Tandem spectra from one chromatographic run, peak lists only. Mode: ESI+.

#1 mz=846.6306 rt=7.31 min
**mid, 10–50 %** 184.0731
**high, > 50 %** 788.6143

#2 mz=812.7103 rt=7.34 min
**low, ≤ 10 %** 125.0005, 810.0757
**mid, 10–50 %** 185.0764, 794.6585
**high, > 50 %** 184.0735

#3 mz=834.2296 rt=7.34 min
**low, ≤ 10 %** 281.0521, 341.0171, 429.0864, 445.1197
**mid, 10–50 %** 184.0734, 355.0714, 371.1009, 650.5824, 774.5754, 775.5184
**high, > 50 %** 651.5860, 775.5782

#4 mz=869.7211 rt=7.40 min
**mid, 10–50 %** 184.0732, 869.7171
**high, > 50 %** 811.6660

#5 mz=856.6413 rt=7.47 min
**low, ≤ 10 %** 796.6444, 797.5143
**mid, 10–50 %** 184.0730, 798.6289
**high, > 50 %** 856.6412

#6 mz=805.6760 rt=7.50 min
**low, ≤ 10 %** 622.4916, 622.6150, 746.6002, 747.6045, 773.6537, 788.6232, 796.6331
**mid, 10–50 %** 184.0731
**high, > 50 %** 805.6724

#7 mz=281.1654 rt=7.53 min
**low, ≤ 10 %** 206.0896
**mid, 10–50 %** 207.0910, 281.1636
**high, > 50 %** 149.0231, 150.0262, 151.0283

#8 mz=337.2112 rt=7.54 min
**low, ≤ 10 %** 254.1547, 279.0898
**high, > 50 %** 59.0639, 337.2106

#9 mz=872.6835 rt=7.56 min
**mid, 10–50 %** 184.0732
**high, > 50 %** 814.6308

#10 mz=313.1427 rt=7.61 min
**low, ≤ 10 %** 57.0720, 81.0692, 95.0880, 212.1171, 296.1955
**mid, 10–50 %** 205.0889, 313.1421
**high, > 50 %** 91.0555, 149.0231

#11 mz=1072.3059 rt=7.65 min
**low, ≤ 10 %** 221.0843, 223.0609, 266.9994, 281.0518, 297.0832, 341.0170, 415.0398, 503.1073, 519.1404, 577.1225, 664.4534
**mid, 10–50 %** 355.0692, 371.1020, 429.0881, 445.1183, 1037.2705
**high, > 50 %** 1072.3092

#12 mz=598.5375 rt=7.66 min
**low, ≤ 10 %** 313.2739, 325.2757
**mid, 10–50 %** 299.2556, 339.2898, 598.5375
**high, > 50 %** 563.4964

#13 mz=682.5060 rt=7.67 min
**low, ≤ 10 %** 496.2732, 552.3328, 608.3936
**mid, 10–50 %** 497.2730, 553.3333, 609.3961
**high, > 50 %** 665.4608

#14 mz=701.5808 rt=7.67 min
**low, ≤ 10 %** 184.0714, 303.2028, 303.2216, 369.3493, 369.3696, 441.2875, 581.5261, 666.5320, 683.5338
**mid, 10–50 %** 59.0627
**high, > 50 %** 701.5828

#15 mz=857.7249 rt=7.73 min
**mid, 10–50 %** 184.0718
**high, > 50 %** 799.6605

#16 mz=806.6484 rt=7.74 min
**low, ≤ 10 %** 143.1542, 386.2727, 387.2763, 415.3288, 586.5903, 604.6020, 623.5071, 665.5881, 747.4987, 748.6766, 777.1050, 777.5988, 804.5740
**mid, 10–50 %** 184.0733
**high, > 50 %** 748.6218, 806.6415

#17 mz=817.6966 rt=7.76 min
**low, ≤ 10 %** 185.0772, 186.0782, 187.0802, 758.5561, 782.6339, 813.6768, 815.1014
**mid, 10–50 %** 184.0735, 759.5724
**high, > 50 %** 817.6917

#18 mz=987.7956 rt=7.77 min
**mid, 10–50 %** 184.0732
**high, > 50 %** 813.6850, 987.7979

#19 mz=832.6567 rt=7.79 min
**low, ≤ 10 %** 612.6130, 630.6137, 649.5170, 652.6234, 670.6396, 773.5068, 803.6387
**mid, 10–50 %** 184.0733
**high, > 50 %** 774.6358, 832.6568

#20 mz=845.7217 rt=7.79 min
**mid, 10–50 %** 184.0734, 845.7197
**high, > 50 %** 787.6680

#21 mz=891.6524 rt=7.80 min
**low, ≤ 10 %** 262.0517, 626.5887
**mid, 10–50 %** 750.5734
**high, > 50 %** 809.6534, 891.6554

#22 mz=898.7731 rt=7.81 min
**low, ≤ 10 %** 86.0972, 198.0912, 715.6041, 809.6331, 809.6873, 810.6401, 811.6511, 812.1611, 813.6321, 827.6818, 827.7172, 835.6655, 836.6716, 838.6270, 839.1288, 839.5910
**mid, 10–50 %** 184.0729, 813.6803, 840.6515
**high, > 50 %** 898.7646

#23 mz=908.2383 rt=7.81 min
**low, ≤ 10 %** 184.0734, 223.0643, 267.0000, 281.0501, 297.0817, 341.0191, 429.0922, 503.1097, 519.1398, 849.6564
**mid, 10–50 %** 355.0692, 371.1006, 445.1204, 850.6619
**high, > 50 %** 908.2386

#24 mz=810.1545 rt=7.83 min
**low, ≤ 10 %** 264.2697, 612.6124
**mid, 10–50 %** 184.0731, 626.5836, 627.5884, 630.6160, 750.5762, 792.6685
**high, > 50 %** 751.5813

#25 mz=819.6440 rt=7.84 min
**low, ≤ 10 %** 185.0753, 586.5880, 604.6114, 606.6159, 612.6133, 631.6187, 751.5861, 790.6107, 817.0625
**mid, 10–50 %** 184.0733, 636.6234, 790.1160
**high, > 50 %** 760.6129, 761.5885

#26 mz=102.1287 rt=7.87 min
**low, ≤ 10 %** 58.0683
**mid, 10–50 %** 60.0829
**high, > 50 %** 60.0468, 102.1272

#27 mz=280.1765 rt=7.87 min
**low, ≤ 10 %** 121.0286, 122.0325, 205.0856
**mid, 10–50 %** 206.0895
**high, > 50 %** 149.0231, 150.0266

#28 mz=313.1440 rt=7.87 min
**low, ≤ 10 %** 57.0418, 57.0729, 71.0890, 85.1029, 257.2482
**mid, 10–50 %** 205.0863, 313.1416
**high, > 50 %** 91.0547, 149.0217

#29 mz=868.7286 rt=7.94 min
**low, ≤ 10 %** 792.6782
**mid, 10–50 %** 184.0728, 868.7260
**high, > 50 %** 810.6008

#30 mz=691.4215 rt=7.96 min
**mid, 10–50 %** 301.1400, 691.4147
**high, > 50 %** 413.2651

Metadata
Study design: Untargeted lipidomics compares hepatic lipid profiles of wild type and knockout mice fed a high fat diet for 10 weeks. Each sample pooled liver tissue from three mice of the same group.
Method: QTOF positive mode
Run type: pooled QC
Study: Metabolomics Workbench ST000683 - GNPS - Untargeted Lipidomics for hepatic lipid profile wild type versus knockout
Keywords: Metabolomics Workbench, ST000683, MS analysis
